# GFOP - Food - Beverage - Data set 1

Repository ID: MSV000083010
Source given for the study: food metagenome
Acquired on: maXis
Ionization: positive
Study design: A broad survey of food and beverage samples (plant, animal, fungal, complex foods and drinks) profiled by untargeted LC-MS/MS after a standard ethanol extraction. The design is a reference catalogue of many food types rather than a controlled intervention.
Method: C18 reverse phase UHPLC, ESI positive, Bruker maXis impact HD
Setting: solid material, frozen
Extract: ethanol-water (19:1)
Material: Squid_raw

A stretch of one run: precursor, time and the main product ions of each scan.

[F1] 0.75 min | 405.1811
s above 50% of base peak	247.1111
w below 15%	70.0668 131.0818 141.0648 150.0593 153.1030 157.1001 159.0757 167.0809 185.0903 248.1128 249.1052 292.1278

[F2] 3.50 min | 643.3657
s above 50% of base peak	183.1504 211.1440 471.2834
m 15-50%	252.1342 261.1435 270.1450 324.2294 383.2293 472.2849
w below 15%	145.0968 184.1521 212.1465 227.1748 312.1903 355.2295 384.2372 471.2133 496.3126

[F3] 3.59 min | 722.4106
s above 50% of base peak	441.2341
m 15-50%	264.1720 442.2354 722.4113
w below 15%	169.0972 169.1366 183.1522 197.1264 294.1819 344.1849 379.2394 575.3572 622.0200

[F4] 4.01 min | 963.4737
s above 50% of base peak	963.4786
m 15-50%	258.1098 300.1195 557.2212
w below 15%	229.0832 272.1255 294.1760 407.2664 428.1731 537.3043 558.2296 670.3076 735.4048 960.9181

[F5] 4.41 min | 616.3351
s above 50% of base peak	477.9906 540.0076
m 15-50%	120.0757 393.9770 413.9813 415.9697 455.9947 476.0034 558.0209

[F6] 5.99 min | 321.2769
s above 50% of base peak	209.1497
w below 15%	210.1530 321.2773

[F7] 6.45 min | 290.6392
s above 50% of base peak	184.0737
m 15-50%	86.0995 104.1055 124.9992 180.9580 181.0265 198.9685 216.9769 240.1001
w below 15%	112.9911 131.0022 136.9293 139.0314 154.9426 162.9479 172.9545 190.9637 228.9790

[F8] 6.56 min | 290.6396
s above 50% of base peak	104.1065 184.0737 216.9774
m 15-50%	124.9983 131.0033 136.9309 149.0105 172.9548 180.9563 192.9593 198.9677 210.9635 228.9774 254.9967
w below 15%	139.0284 154.9370 244.0273 264.0576

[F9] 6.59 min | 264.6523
s above 50% of base peak	104.1064 184.0731
m 15-50%	112.9911 125.0009 131.0027 136.9314 149.0124 154.9399 162.9524 172.9511 180.9592 190.9606 198.9706
w below 15%	118.9196 167.0209 210.9758 216.9809 228.9786

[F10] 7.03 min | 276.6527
s above 50% of base peak	104.1081 184.0745
m 15-50%	131.0026 136.9304 149.0132 154.9429 180.9603 216.9753 228.9817
w below 15%	112.9941 124.9966 162.9471 167.0222 172.9574 190.9633 198.9675 244.0115

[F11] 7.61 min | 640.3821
s above 50% of base peak	140.0703 367.3213
m 15-50%	158.0814 176.0931 220.0371 368.3227 574.3510 586.3531
w below 15%	110.0594 112.0767 122.0594 135.1170 294.0775 568.3474 569.3422 575.3534 587.3521 604.3582

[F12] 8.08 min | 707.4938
s above 50% of base peak	707.4932
w below 15%	184.0722 291.2315 367.2825

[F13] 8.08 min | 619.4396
s above 50% of base peak	619.4414
m 15-50%	540.0081
w below 15%	269.9389 287.9496 331.9550 333.9480 351.9616 353.9496 393.9711 413.9774 415.9755 455.9887 457.9814 475.9951 477.9920 478.9907 541.0087 558.0162

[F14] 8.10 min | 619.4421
s above 50% of base peak	619.4417
m 15-50%	540.0076
w below 15%	269.9391 289.9451 329.9572 331.9532 351.9614 353.9534 393.9724 395.9683 413.9768 415.9732 455.9888 457.9816 475.9965 477.9906 541.0100 558.0195

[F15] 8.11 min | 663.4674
s above 50% of base peak	663.4653
w below 15%	622.0453

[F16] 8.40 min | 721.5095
s above 50% of base peak	721.5113
m 15-50%	184.0738
w below 15%	577.5292 578.5258

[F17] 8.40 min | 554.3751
s above 50% of base peak	554.3748 554.8746

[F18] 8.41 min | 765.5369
s above 50% of base peak	184.0730
m 15-50%	765.5334

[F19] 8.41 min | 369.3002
s above 50% of base peak	369.2990
w below 15%	367.1988

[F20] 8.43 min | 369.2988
s above 50% of base peak	369.3000
m 15-50%	367.1960
w below 15%	123.0117 228.0688 267.0932

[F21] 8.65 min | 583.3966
s above 50% of base peak	583.3924
w below 15%	583.8327

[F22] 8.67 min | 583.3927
s above 50% of base peak	583.3947
w below 15%	447.2938 558.0146 580.3647

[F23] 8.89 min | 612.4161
s above 50% of base peak	612.4151
w below 15%	184.0733

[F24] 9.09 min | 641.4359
s above 50% of base peak	641.4350
w below 15%	184.0739 639.4254

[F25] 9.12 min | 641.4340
s above 50% of base peak	641.4360
w below 15%	184.0694 389.2541

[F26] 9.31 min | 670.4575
s above 50% of base peak	670.4597
w below 15%	184.0740 667.4064

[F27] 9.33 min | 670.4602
s above 50% of base peak	670.4559
w below 15%	184.0709 193.1606 331.2086 544.4739 622.0349 667.4014 668.4044

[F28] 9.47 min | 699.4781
s above 50% of base peak	699.4792
w below 15%	184.0737 311.2959 339.2893

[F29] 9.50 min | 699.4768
s above 50% of base peak	699.4788
w below 15%	184.0734 236.2393 339.2874 492.4843 561.5226

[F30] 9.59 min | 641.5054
s above 50% of base peak	498.4692 516.4799
m 15-50%	260.2399 334.3153 499.4735 517.4835
w below 15%	95.0852 109.1014 148.0152 243.2103 261.2419 280.2647 332.2975 514.4656 518.4872 532.4673 623.4843 639.4893
